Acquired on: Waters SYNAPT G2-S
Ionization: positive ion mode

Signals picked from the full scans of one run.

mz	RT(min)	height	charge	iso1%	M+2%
908.214	10.54	5.1e2	-	-	-
486.487	10.54	3.8e2	-	-	-
252.021	10.55	6.0e2	-	-	-
458.455	10.55	5.5e2	-	-	-
514.517	10.55	4.2e2	-	-	-
348.983	10.55	3.8e2	-	-	-
458.452	10.56	6.7e2	-	-	-
427.289	10.56	6.8e2	-	-	-
761.184	10.56	4.6e2	-	-	-
906.220	10.56	4.6e2	-	-	-
760.177	10.58	6.3e2	-	-	-
298.167	10.59	5.8e2	-	-	-
263.095	10.59	4.8e2	-	-	-
685.164	10.61	5.3e2	-	-	-
463.084	10.67	3.7e2	-	-	-
445.069	10.68	7.7e2	1	18	-
364.791	10.68	5.4e2	-	-	-
132.015	10.68	4.1e2	-	-	-
337.084	10.68	6.6e2	-	-	-
163.038	10.68	4.8e2	-	-	-
233.008	10.69	5.8e2	-	-	-
262.057	10.69	4.6e2	-	-	-
347.167	10.69	3.9e2	-	-	-
161.050	10.69	4.0e2	-	-	-
336.993	10.70	5.5e2	-	-	-
117.999	10.70	3.7e2	-	-	-
136.010	10.71	6.7e2	-	-	-
428.834	10.72	3.6e2	-	-	-
833.207	10.72	6.8e2	-	-	-
411.089	10.72	5.8e2	-	-	-
237.051	10.72	5.1e2	-	-	-
455.100	10.72	3.7e2	-	-	-
124.023	10.73	4.2e2	-	-	-
906.214	10.73	5.0e2	-	-	-
428.070	10.74	4.0e2	-	-	-
320.153	10.74	3.8e2	-	-	-
348.986	10.75	5.4e2	-	-	-
832.208	10.78	5.7e2	-	-	-
265.041	10.78	4.0e2	-	-	-
361.080	10.79	7.3e2	-	-	-
104.999	10.79	6.0e2	-	-	-
834.201	10.79	5.7e2	1	75	-
252.023	10.79	4.5e2	-	-	-
391.040	10.79	4.3e2	-	-	-
427.294	10.79	6.8e2	-	-	-
255.130	10.79	6.5e2	-	-	-
257.191	10.79	5.8e2	-	-	-
161.048	10.79	5.2e2	-	-	-
342.754	10.79	4.2e2	-	-	-
305.292	10.79	5.7e2	-	-	-
176.070	10.79	5.2e2	-	-	-
447.114	10.79	4.3e2	-	-	-
300.731	10.80	5.8e2	-	-	-
178.056	10.80	3.6e2	-	-	-
113.004	10.80	7.1e2	-	-	-
279.128	10.81	6.7e2	-	-	-
391.039	10.81	3.9e2	-	-	-
367.224	10.81	5.8e2	-	-	-
364.792	10.81	4.5e2	2	53	-
240.260	10.81	4.3e2	-	-	-
451.058	10.81	4.1e2	-	-	-
429.105	10.81	4.0e2	-	-	-
132.015	10.82	4.2e2	-	-	-
136.011	10.82	5.0e2	-	-	-
124.023	10.87	3.9e2	-	-	-
321.236	10.88	5.1e2	-	-	-
257.189	10.88	4.9e2	-	-	-
760.182	10.89	8.0e2	-	-	-
455.099	10.89	4.3e2	-	-	-
336.991	10.90	5.9e2	-	-	-
685.183	10.90	3.8e2	-	-	-
364.790	10.90	3.6e2	-	-	-
262.055	10.90	5.2e2	-	-	-
250.072	10.91	5.5e2	-	-	-
907.213	10.91	4.2e2	-	-	-
451.057	10.91	3.9e2	-	-	-
281.144	10.92	6.3e2	-	-	-
257.191	10.92	6.2e2	-	-	-
321.751	10.92	5.6e2	2	56	-
908.208	10.92	4.8e2	1	48	-
278.710	10.95	7.2e2	-	-	-
265.042	10.95	5.3e2	-	-	-
455.100	10.95	4.2e2	-	-	-
834.190	10.95	3.9e2	-	-	-
136.009	10.95	7.0e2	-	-	-
337.088	10.95	6.0e2	-	-	-
219.008	10.95	4.7e2	-	-	-
336.989	10.95	4.0e2	-	-	-
238.018	10.95	3.6e2	-	-	-
445.074	10.96	6.1e2	-	-	-
295.121	10.96	5.4e2	-	-	-
407.829	10.96	3.7e2	-	-	-
833.202	10.96	5.7e2	-	-	-
759.182	10.97	7.8e2	-	-	-
458.452	10.97	6.7e2	-	-	-
311.039	10.97	5.5e2	-	-	-
486.484	10.97	5.2e2	-	-	-
364.790	10.98	5.5e2	-	-	-
364.177	10.98	4.3e2	-	-	-
759.197	10.98	4.9e2	-	-	-
458.457	10.98	4.7e2	-	-	-
173.060	10.98	4.1e2	-	-	-
428.063	10.99	6.5e2	1	44	-
337.082	10.99	6.4e2	-	-	-
228.095	10.99	4.0e2	-	-	-
907.225	11.01	3.8e2	-	-	-
119.014	11.02	7.3e2	-	-	-
429.106	11.02	5.6e2	-	-	-
908.217	11.02	3.7e2	1	81	-
147.044	11.02	5.0e2	-	-	-
233.239	11.02	3.8e2	-	-	-
470.327	11.04	5.6e2	-	-	-
237.056	11.04	4.7e2	-	-	-
173.058	11.04	4.2e2	-	-	-
364.274	11.04	4.2e2	-	-	-
388.252	11.04	3.7e2	-	-	-
250.070	11.04	4.5e2	-	-	-
305.292	11.04	4.3e2	-	-	-
158.994	11.05	7.9e2	-	-	-
240.262	11.05	4.1e2	-	-	-
255.129	11.05	7.8e2	-	-	-
81.070	11.05	6.7e2	-	-	-
834.203	11.05	5.5e2	-	-	-
321.234	11.05	3.8e2	-	-	-
386.308	11.05	3.7e2	-	-	-
873.224	11.06	4.0e2	-	-	-
384.249	11.06	7.1e2	-	-	-
429.101	11.06	3.8e2	-	-	-
760.182	11.07	7.9e2	-	-	-
334.326	11.07	5.4e2	-	-	-
686.166	11.07	5.1e2	-	-	-
269.109	11.07	6.0e2	-	-	-
685.178	11.07	5.5e2	-	-	-
364.275	11.07	4.7e2	-	-	-
906.216	11.07	4.0e2	-	-	-
265.043	11.13	6.1e2	-	-	-
136.009	11.13	5.3e2	-	-	-
107.015	11.13	4.9e2	-	-	-
447.114	11.13	4.8e2	-	-	-
250.074	11.13	4.0e2	-	-	-
161.048	11.13	3.7e2	-	-	-
262.054	11.14	5.9e2	-	-	-
322.254	11.14	4.8e2	-	-	-
834.206	11.14	4.0e2	1	62	-
321.753	11.14	6.6e2	-	-	-
313.027	11.14	4.0e2	-	-	-
364.791	11.14	5.1e2	-	-	-
610.156	11.15	5.8e2	-	-	-
833.203	11.15	5.4e2	-	-	-
295.121	11.15	5.1e2	-	-	-
343.271	11.16	5.5e2	-	-	-
300.231	11.16	7.4e2	-	-	-
471.072	11.16	4.2e2	-	-	-
322.251	11.16	3.8e2	-	-	-
486.484	11.18	4.1e2	-	-	-
257.190	11.18	4.1e2	-	-	-
470.325	11.18	4.0e2	-	-	-
238.104	11.20	3.8e2	-	-	-
321.752	11.21	7.8e2	-	-	-
337.091	11.21	4.1e2	-	-	-
240.261	11.21	4.2e2	-	-	-
104.999	11.22	7.9e2	-	-	-
455.098	11.22	5.9e2	-	-	-
427.290	11.22	6.1e2	-	-	-
470.330	11.22	4.6e2	-	-	-
685.174	11.23	8.3e2	-	-	-
279.128	11.23	7.2e2	-	-	-
251.016	11.23	6.6e2	-	-	-
79.054	11.23	4.8e2	-	-	-
873.228	11.23	3.9e2	-	-	-
321.750	11.24	7.4e2	-	-	-
350.103	11.24	4.3e2	-	-	-
386.311	11.24	4.0e2	-	-	-
133.029	11.24	7.9e2	-	-	-
250.074	11.24	5.6e2	-	-	-
428.063	11.25	5.2e2	-	-	-
364.791	11.25	4.5e2	-	-	-
407.830	11.25	4.2e2	-	-	-
428.836	11.25	3.7e2	-	-	-
364.176	11.25	3.7e2	-	-	-
337.084	11.26	8.3e2	-	-	-
173.057	11.26	3.9e2	-	-	-
87.092	11.26	3.6e2	-	-	-
834.207	11.26	3.9e2	-	-	-
760.190	11.32	7.0e2	-	-	-
337.089	11.32	4.6e2	-	-	-
324.181	11.32	6.9e2	-	-	-
610.158	11.33	5.2e2	-	-	-
257.192	11.33	4.7e2	-	-	-
132.015	11.34	5.6e2	-	-	-
471.077	11.35	3.8e2	-	-	-
514.511	11.36	6.3e2	-	-	-
257.190	11.36	4.9e2	2	32	-
253.025	11.36	4.0e2	-	-	-
250.070	11.37	4.9e2	-	-	-
300.732	11.37	4.1e2	-	-	-
194.972	11.37	4.2e2	-	-	-
101.004	11.38	6.1e2	-	-	-
428.063	11.38	3.9e2	-	-	-
280.112	11.38	3.9e2	-	-	-
